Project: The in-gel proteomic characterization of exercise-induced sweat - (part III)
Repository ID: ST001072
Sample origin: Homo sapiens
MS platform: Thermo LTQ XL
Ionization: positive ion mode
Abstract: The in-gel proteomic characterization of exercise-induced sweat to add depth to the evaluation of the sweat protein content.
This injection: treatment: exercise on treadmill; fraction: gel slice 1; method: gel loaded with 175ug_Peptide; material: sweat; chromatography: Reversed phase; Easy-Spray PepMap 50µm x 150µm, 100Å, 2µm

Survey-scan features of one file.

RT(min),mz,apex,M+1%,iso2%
14.05,897.737,5.9e3,-,-
14.05,1169.643,3.3e3,-,-
14.08,628.787,8.1e3,-,-
14.08,535.850,7.3e3,-,-
14.08,872.705,5.5e3,-,-
14.08,590.854,4.7e3,-,-
14.08,848.737,4.2e3,-,-
14.08,592.820,4.0e3,-,-
14.10,702.805,8.8e3,-,-
14.13,787.751,6.8e3,-,-
14.13,1166.673,5.8e3,-,-
14.13,421.862,3.4e3,-,-
14.15,750.764,7.2e3,-,-
14.15,706.843,5.2e3,-,-
14.20,706.803,6.4e3,-,-
14.20,770.779,5.9e3,-,-
14.20,569.825,4.7e3,-,-
14.20,857.742,4.7e3,-,-
14.20,907.690,4.5e3,-,-
14.20,705.800,4.3e3,-,-
14.24,1114.728,5.0e3,-,-
14.24,578.845,5.0e3,-,-
14.24,484.853,4.1e3,-,-
14.27,415.037,7.5e3,-,-
14.27,781.826,5.0e3,-,-
14.27,844.817,4.8e3,-,-
14.29,819.720,7.4e3,-,-
14.29,742.747,6.7e3,-,-
14.29,713.794,5.8e3,-,-
14.29,356.071,4.4e3,-,-
14.32,738.770,5.9e3,-,-
14.32,664.731,4.1e3,-,-
14.34,639.834,4.6e3,-,-
14.35,556.889,5.6e3,-,-
14.35,620.828,4.8e3,-,-
14.38,891.717,8.4e3,-,-
14.43,569.826,6.4e3,-,-
14.43,373.900,3.7e3,-,-
14.45,669.785,5.0e3,-,-
14.49,1521.745,6.0e3,-,-
